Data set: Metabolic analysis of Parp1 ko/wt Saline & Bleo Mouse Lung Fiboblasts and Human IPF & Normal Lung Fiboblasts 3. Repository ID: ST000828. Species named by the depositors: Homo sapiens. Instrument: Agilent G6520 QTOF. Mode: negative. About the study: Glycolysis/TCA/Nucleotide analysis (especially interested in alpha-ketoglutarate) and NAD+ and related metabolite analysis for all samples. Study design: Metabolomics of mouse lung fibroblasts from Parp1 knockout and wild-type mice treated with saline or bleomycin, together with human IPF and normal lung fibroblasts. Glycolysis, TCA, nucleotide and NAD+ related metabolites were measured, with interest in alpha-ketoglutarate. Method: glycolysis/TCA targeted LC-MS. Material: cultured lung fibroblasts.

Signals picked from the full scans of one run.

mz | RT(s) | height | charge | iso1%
177.038 | 306 | 5.7e2 | - | -
152.038 | 306 | 4.9e2 | - | -
187.096 | 308 | 5.2e2 | - | -
271.085 | 309 | 6.5e2 | - | -
249.146 | 310 | 7.2e2 | - | -
223.022 | 310 | 7.0e2 | - | -
199.168 | 310 | 6.8e2 | - | -
286.106 | 310 | 4.9e2 | - | -
884.005 | 311 | 5.5e2 | - | -
150.933 | 312 | 5.0e2 | - | -
130.087 | 313 | 8.9e2 | - | -
312.904 | 313 | 6.7e2 | - | -
276.933 | 314 | 6.2e2 | - | -
269.249 | 315 | 1.0e3 | - | -
297.277 | 316 | 7.9e2 | - | -
199.167 | 317 | 7.8e2 | - | -
381.250 | 317 | 5.4e2 | - | -
365.028 | 318 | 6.0e2 | - | -
299.005 | 319 | 9.4e2 | - | -
174.990 | 319 | 6.8e2 | - | -
509.348 | 319 | 5.9e2 | - | -
366.267 | 319 | 4.8e2 | - | -
319.238 | 320 | 1.3e3 | - | -
345.088 | 320 | 5.4e2 | - | -
388.816 | 320 | 5.3e2 | - | -
116.072 | 320 | 5.3e2 | - | -
262.060 | 320 | 4.9e2 | - | -
341.221 | 321 | 6.5e2 | - | -
211.064 | 321 | 6.2e2 | - | -
279.230 | 321 | 5.6e2 | - | -
195.809 | 321 | 4.7e2 | - | -
208.072 | 322 | 1.0e3 | - | -
286.273 | 322 | 6.9e2 | - | -
194.905 | 322 | 6.7e2 | - | -
197.806 | 322 | 5.9e2 | - | -
347.011 | 322 | 5.7e2 | - | -
208.933 | 323 | 7.3e2 | - | -
352.856 | 324 | 5.2e2 | - | -
152.034 | 324 | 5.1e2 | - | -
332.915 | 326 | 8.5e2 | - | -
176.987 | 327 | 7.4e2 | - | -
183.005 | 327 | 5.9e2 | - | -
171.100 | 328 | 1.2e3 | - | -
298.998 | 328 | 8.8e2 | - | -
199.170 | 329 | 8.2e2 | - | -
429.128 | 330 | 5.9e2 | - | -
225.082 | 330 | 5.5e2 | - | -
276.049 | 330 | 5.2e2 | - | -
693.969 | 331 | 8.4e2 | - | -
253.214 | 331 | 7.8e2 | - | -
709.939 | 331 | 5.6e2 | - | -
1063.018 | 331 | 4.7e2 | - | -
1176.238 | 332 | 1.0e3 | - | -
387.015 | 332 | 7.7e2 | - | -
481.961 | 332 | 7.3e2 | - | -
1046.004 | 332 | 7.3e2 | - | -
293.176 | 332 | 6.1e2 | - | -
262.063 | 332 | 5.3e2 | - | -
316.062 | 332 | 5.2e2 | - | -
968.992 | 332 | 4.9e2 | - | -
357.930 | 333 | 7.2e2 | - | -
276.931 | 333 | 6.2e2 | - | -
303.231 | 333 | 5.1e2 | - | -
593.975 | 334 | 5.2e2 | - | -
246.044 | 335 | 8.3e2 | - | -
208.072 | 335 | 8.2e2 | - | -
299.004 | 335 | 7.3e2 | - | -
351.223 | 337 | 7.7e2 | - | -
298.999 | 339 | 7.8e2 | - | -
337.235 | 339 | 5.9e2 | - | -
134.045 | 339 | 5.8e2 | - | -
897.025 | 339 | 4.9e2 | - | -
884.005 | 339 | 4.7e2 | - | -
312.907 | 340 | 8.6e2 | - | -
982.272 | 341 | 7.0e2 | - | -
340.990 | 341 | 5.1e2 | - | -
263.050 | 342 | 9.1e2 | - | -
828.990 | 342 | 6.0e2 | - | -
481.961 | 342 | 5.3e2 | - | -
249.972 | 342 | 5.0e2 | - | -
417.075 | 343 | 7.8e2 | - | -
223.019 | 343 | 6.2e2 | - | -
351.220 | 344 | 1.2e3 | - | -
208.070 | 344 | 1.0e3 | - | -
142.024 | 344 | 6.8e2 | - | -
999.011 | 344 | 5.8e2 | - | -
250.041 | 344 | 5.1e2 | - | -
274.053 | 345 | 1.1e3 | - | -
235.179 | 345 | 8.0e2 | - | -
115.040 | 346 | 4.7e2 | - | -
297.242 | 347 | 5.7e2 | - | -
386.818 | 348 | 5.6e2 | - | -
329.920 | 348 | 5.3e2 | - | -
257.237 | 349 | 1.1e3 | - | -
297.029 | 349 | 6.0e2 | - | -
271.088 | 350 | 5.1e2 | - | -
248.044 | 351 | 1.2e3 | - | -
130.089 | 352 | 7.9e2 | - | -
199.168 | 352 | 7.5e2 | - | -
345.085 | 352 | 5.2e2 | - | -
331.917 | 353 | 5.0e2 | - | -
176.989 | 354 | 9.8e2 | - | -
223.022 | 354 | 7.5e2 | - | -
299.000 | 355 | 1.0e3 | - | -
417.076 | 355 | 7.3e2 | - | -
828.988 | 355 | 5.9e2 | - | -
709.937 | 355 | 4.7e2 | - | -
313.037 | 355 | 4.8e2 | - | -
116.071 | 356 | 6.6e2 | - | -
194.904 | 357 | 8.4e2 | - | -
331.915 | 357 | 5.3e2 | - | -
157.084 | 357 | 5.3e2 | - | -
113.023 | 357 | 4.8e2 | - | -
269.247 | 358 | 9.2e2 | - | -
293.175 | 358 | 5.5e2 | - | -
135.893 | 359 | 4.9e2 | - | -
199.171 | 360 | 8.9e2 | - | -
259.920 | 360 | 5.5e2 | - | -
297.242 | 361 | 1.2e3 | - | -
257.922 | 362 | 8.1e2 | - | -
357.932 | 362 | 6.1e2 | - | -
968.995 | 362 | 4.8e2 | - | -
257.237 | 363 | 7.4e2 | - | -
242.175 | 363 | 4.9e2 | - | -
984.994 | 363 | 4.7e2 | - | -
332.914 | 364 | 1.0e3 | - | -
897.020 | 364 | 6.8e2 | - | -
982.301 | 364 | 5.3e2 | - | -
593.977 | 364 | 5.2e2 | - | -
158.124 | 366 | 5.6e2 | - | -
312.907 | 367 | 7.3e2 | - | -
1046.015 | 367 | 5.4e2 | - | -
757.982 | 367 | 4.8e2 | - | -
263.053 | 368 | 1.2e3 | - | -
208.933 | 368 | 9.9e2 | - | -
249.974 | 368 | 6.3e2 | - | -
250.038 | 368 | 6.1e2 | - | -
329.918 | 368 | 5.4e2 | - | -
257.927 | 369 | 8.3e2 | - | -
116.972 | 370 | 1.3e3 | - | -
271.155 | 370 | 7.4e2 | - | -
969.002 | 370 | 5.0e2 | - | -
331.917 | 371 | 7.7e2 | - | -
225.081 | 371 | 6.4e2 | - | -
177.038 | 371 | 5.6e2 | - | -
693.975 | 371 | 5.4e2 | - | -
305.019 | 373 | 8.1e2 | - | -
152.038 | 373 | 4.8e2 | - | -
134.045 | 374 | 8.0e2 | - | -
365.029 | 374 | 7.7e2 | - | -
271.084 | 374 | 7.1e2 | - | -
279.232 | 374 | 5.3e2 | - | -
276.930 | 374 | 4.9e2 | - | -
1008.002 | 376 | 7.9e2 | - | -
257.923 | 376 | 7.8e2 | - | -
345.089 | 376 | 7.3e2 | - | -
194.905 | 377 | 1.1e3 | - | -
312.906 | 377 | 1.1e3 | - | -
386.814 | 377 | 5.1e2 | - | -
208.933 | 378 | 1.1e3 | - | -
259.922 | 378 | 5.5e2 | - | -
388.817 | 378 | 4.8e2 | - | -
171.101 | 379 | 1.1e3 | - | -
183.006 | 379 | 5.4e2 | - | -
177.035 | 380 | 6.0e2 | - | -
225.081 | 380 | 4.9e2 | - | -
1008.019 | 381 | 7.4e2 | - | -
116.072 | 381 | 4.9e2 | - | -
303.231 | 381 | 4.8e2 | - | -
305.246 | 382 | 5.4e2 | - | -
130.087 | 383 | 6.6e2 | - | -
387.016 | 383 | 5.0e2 | - | -
345.086 | 384 | 5.8e2 | - | -
347.004 | 384 | 5.5e2 | - | -
276.928 | 384 | 5.3e2 | - | -
235.181 | 385 | 9.2e2 | - | -
332.917 | 385 | 7.8e2 | - | -
174.991 | 385 | 7.2e2 | - | -
693.976 | 385 | 6.7e2 | - | -
329.922 | 385 | 4.7e2 | - | -
223.021 | 386 | 7.3e2 | - | -
347.087 | 386 | 5.0e2 | - | -
209.066 | 387 | 8.6e2 | - | -
249.974 | 388 | 6.5e2 | - | -
347.010 | 388 | 5.8e2 | - | -
305.249 | 390 | 5.3e2 | - | -
253.216 | 391 | 1.1e3 | - | -
154.946 | 391 | 7.6e2 | - | -
271.088 | 391 | 4.9e2 | - | -
299.002 | 392 | 7.5e2 | - | -
276.043 | 392 | 4.9e2 | - | -
135.895 | 393 | 5.2e2 | - | -
177.040 | 394 | 8.9e2 | - | -
286.103 | 394 | 4.7e2 | - | -
709.945 | 394 | 4.7e2 | - | -
305.022 | 395 | 8.9e2 | - | -
223.019 | 395 | 6.6e2 | - | -
259.922 | 396 | 5.4e2 | - | -
1046.005 | 397 | 6.3e2 | - | -
347.007 | 397 | 5.6e2 | - | -
340.994 | 398 | 5.8e2 | - | -
603.957 | 398 | 5.2e2 | - | -
449.097 | 400 | 8.7e2 | - | -
183.003 | 400 | 6.2e2 | - | -
329.922 | 400 | 5.6e2 | - | -
171.101 | 401 | 9.4e2 | - | -
345.093 | 401 | 5.0e2 | - | -
329.089 | 402 | 5.6e2 | - | -
968.987 | 402 | 5.1e2 | - | -
1008.005 | 403 | 9.4e2 | - | -
347.012 | 403 | 6.6e2 | - | -
386.819 | 404 | 5.3e2 | - | -
250.038 | 404 | 5.3e2 | - | -
151.040 | 404 | 4.8e2 | - | -
999.016 | 405 | 6.4e2 | - | -
435.082 | 407 | 1.2e3 | - | -
253.219 | 408 | 8.4e2 | - | -
129.090 | 408 | 6.6e2 | - | -
210.930 | 408 | 6.0e2 | - | -
194.906 | 409 | 8.7e2 | - | -
115.038 | 409 | 7.1e2 | - | -
709.938 | 409 | 5.2e2 | - | -
118.968 | 409 | 4.9e2 | - | -
260.919 | 410 | 6.7e2 | - | -
116.971 | 411 | 9.9e2 | - | -
176.987 | 411 | 9.0e2 | - | -
116.072 | 411 | 4.8e2 | - | -
158.083 | 411 | 4.8e2 | - | -
417.071 | 412 | 7.6e2 | - | -
250.040 | 412 | 5.8e2 | - | -
271.087 | 412 | 5.6e2 | - | -
225.077 | 412 | 4.9e2 | - | -
365.033 | 413 | 8.5e2 | - | -
984.991 | 413 | 4.9e2 | - | -
305.019 | 414 | 7.0e2 | - | -
329.919 | 414 | 4.9e2 | - | -
269.247 | 415 | 8.5e2 | - | -
257.923 | 416 | 9.4e2 | - | -
380.989 | 416 | 4.8e2 | - | -
423.093 | 416 | 4.7e2 | - | -
187.094 | 417 | 4.9e2 | - | -
340.987 | 417 | 4.8e2 | - | -
274.051 | 419 | 1.2e3 | - | -
271.084 | 419 | 7.0e2 | - | -
209.068 | 419 | 6.9e2 | - | -
116.070 | 419 | 6.1e2 | - | -
347.003 | 419 | 5.0e2 | - | -
116.973 | 420 | 9.5e2 | - | -
387.021 | 420 | 5.4e2 | - | -
271.153 | 420 | 5.2e2 | - | -
436.082 | 422 | 5.5e2 | - | -
135.892 | 422 | 4.8e2 | - | -
262.057 | 423 | 6.8e2 | - | -
185.153 | 423 | 4.7e2 | - | -
340.993 | 423 | 4.7e2 | - | -
357.929 | 424 | 5.8e2 | - | -
828.986 | 424 | 4.9e2 | - | -
293.180 | 424 | 4.8e2 | - | -
365.028 | 425 | 1.0e3 | - | -
352.855 | 425 | 5.8e2 | - | -
329.090 | 426 | 5.3e2 | - | -
174.991 | 427 | 8.8e2 | - | -
305.017 | 427 | 7.7e2 | - | -
259.919 | 427 | 7.2e2 | - | -
345.087 | 427 | 6.0e2 | - | -
271.086 | 427 | 5.7e2 | - | -
316.066 | 427 | 5.0e2 | - | -
269.246 | 428 | 5.6e2 | - | -
150.933 | 429 | 5.0e2 | - | -
171.104 | 430 | 8.5e2 | - | -
357.931 | 430 | 7.2e2 | - | -
693.965 | 430 | 6.8e2 | - | -
715.974 | 430 | 6.8e2 | - | -
177.037 | 430 | 5.8e2 | - | -
197.807 | 430 | 5.2e2 | - | -
481.960 | 430 | 4.9e2 | - | -
235.182 | 431 | 1.1e3 | - | -
388.818 | 431 | 4.8e2 | - | -
693.972 | 432 | 6.9e2 | - | -
249.974 | 432 | 6.4e2 | - | -
92.927 | 432 | 5.1e2 | - | -
116.074 | 433 | 7.1e2 | - | -
897.017 | 433 | 6.7e2 | - | -
941.007 | 433 | 5.9e2 | - | -
276.930 | 433 | 5.7e2 | - | -
303.229 | 433 | 4.7e2 | - | -
253.213 | 434 | 8.7e2 | - | -
298.999 | 436 | 7.4e2 | - | -
271.158 | 436 | 5.8e2 | - | -
210.931 | 438 | 7.0e2 | - | -
316.061 | 438 | 5.7e2 | - | -
183.004 | 438 | 5.1e2 | - | -
258.983 | 438 | 4.7e2 | - | -
312.907 | 439 | 8.5e2 | - | -
185.151 | 439 | 5.2e2 | - | -
269.242 | 440 | 6.7e2 | - | -
271.085 | 441 | 7.2e2 | - | -
276.935 | 441 | 6.7e2 | - | -
331.915 | 441 | 4.7e2 | - | -
249.974 | 442 | 7.1e2 | - | -
329.920 | 442 | 6.3e2 | - | -
293.176 | 442 | 4.8e2 | - | -
152.036 | 443 | 5.1e2 | - | -
605.992 | 444 | 1.2e3 | - | -
279.230 | 444 | 6.8e2 | - | -
151.049 | 444 | 5.1e2 | - | -
984.994 | 444 | 4.9e2 | - | -
171.101 | 445 | 9.8e2 | - | -
194.905 | 446 | 1.0e3 | - | -
299.002 | 446 | 8.3e2 | - | -
982.275 | 446 | 8.3e2 | - | -
417.071 | 446 | 7.9e2 | - | -
1007.996 | 446 | 6.2e2 | - | -
331.920 | 446 | 5.2e2 | - | -
177.039 | 447 | 6.3e2 | - | -
250.039 | 447 | 5.7e2 | - | -
345.087 | 448 | 5.9e2 | - | -
314.907 | 448 | 5.0e2 | - | -
387.017 | 449 | 5.8e2 | - | -
225.079 | 450 | 5.6e2 | - | -
209.066 | 451 | 6.3e2 | - | -
897.025 | 451 | 5.5e2 | - | -
176.986 | 452 | 6.8e2 | - | -
388.821 | 452 | 5.1e2 | - | -
151.039 | 454 | 4.8e2 | - | -
969.002 | 455 | 5.6e2 | - | -
380.993 | 455 | 4.7e2 | - | -
389.014 | 455 | 4.7e2 | - | -
329.093 | 456 | 5.1e2 | - | -
271.084 | 457 | 7.7e2 | - | -
142.020 | 457 | 6.1e2 | - | -
365.033 | 458 | 6.9e2 | - | -
210.932 | 458 | 6.3e2 | - | -
257.924 | 459 | 8.6e2 | - | -
999.015 | 459 | 5.2e2 | - | -
269.244 | 460 | 7.9e2 | - | -
271.155 | 460 | 4.7e2 | - | -
241.216 | 461 | 1.2e3 | - | -
260.918 | 461 | 5.3e2 | - | -
305.016 | 462 | 7.1e2 | - | -
329.920 | 462 | 6.0e2 | - | -
293.177 | 463 | 4.8e2 | - | -
276.933 | 465 | 6.0e2 | - | -
386.817 | 465 | 4.9e2 | - | -
262.062 | 466 | 5.5e2 | - | -
999.010 | 467 | 6.4e2 | - | -
135.036 | 467 | 5.9e2 | - | -
227.202 | 468 | 1.2e3 | - | -
274.054 | 469 | 1.1e3 | - | -
271.087 | 469 | 5.7e2 | - | -
263.053 | 470 | 1.3e3 | - | -
249.977 | 470 | 5.9e2 | - | -
259.921 | 470 | 5.8e2 | - | -
279.231 | 470 | 5.4e2 | - | -
316.062 | 470 | 4.9e2 | - | -
312.907 | 471 | 8.2e2 | - | -
195.030 | 471 | 5.2e2 | - | -
250.038 | 472 | 5.9e2 | - | -
187.097 | 472 | 5.2e2 | - | -
274.051 | 473 | 1.2e3 | - | -
223.017 | 473 | 1.0e3 | - | -
299.005 | 473 | 8.0e2 | - | -
1080.004 | 473 | 7.0e2 | - | -
989.022 | 473 | 6.5e2 | - | -
177.041 | 473 | 5.2e2 | - | -
177.036 | 474 | 6.0e2 | - | -
209.070 | 474 | 5.5e2 | - | -
329.089 | 474 | 4.9e2 | - | -
388.821 | 474 | 4.8e2 | - | -
174.990 | 475 | 6.7e2 | - | -
208.071 | 476 | 9.6e2 | - | -
347.008 | 476 | 8.0e2 | - | -
142.022 | 476 | 7.7e2 | - | -
503.962 | 476 | 7.5e2 | - | -
352.857 | 476 | 5.0e2 | - | -
142.019 | 477 | 6.2e2 | - | -
223.019 | 479 | 1.2e3 | - | -
233.153 | 479 | 1.2e3 | - | -
627.997 | 479 | 1.2e3 | - | -
1070.092 | 479 | 1.1e3 | - | -
113.019 | 479 | 1.0e3 | - | -
1005.014 | 479 | 9.2e2 | - | -
365.028 | 479 | 8.9e2 | - | -
511.014 | 479 | 8.1e2 | - | -
429.007 | 479 | 7.7e2 | - | -
319.020 | 479 | 7.5e2 | - | -
1006.982 | 479 | 7.4e2 | - | -
948.004 | 479 | 6.6e2 | - | -
205.160 | 479 | 6.5e2 | - | -
782.003 | 479 | 6.4e2 | - | -
185.152 | 479 | 6.2e2 | - | -
725.527 | 479 | 5.9e2 | - | -
1058.029 | 479 | 5.9e2 | - | -
593.004 | 479 | 5.7e2 | - | -
134.045 | 479 | 5.4e2 | - | -
400.995 | 479 | 5.2e2 | - | -
757.974 | 480 | 1.3e3 | - | -
1092.143 | 480 | 1.3e3 | - | -
866.998 | 480 | 1.2e3 | 1 | 70
709.939 | 480 | 1.2e3 | - | -
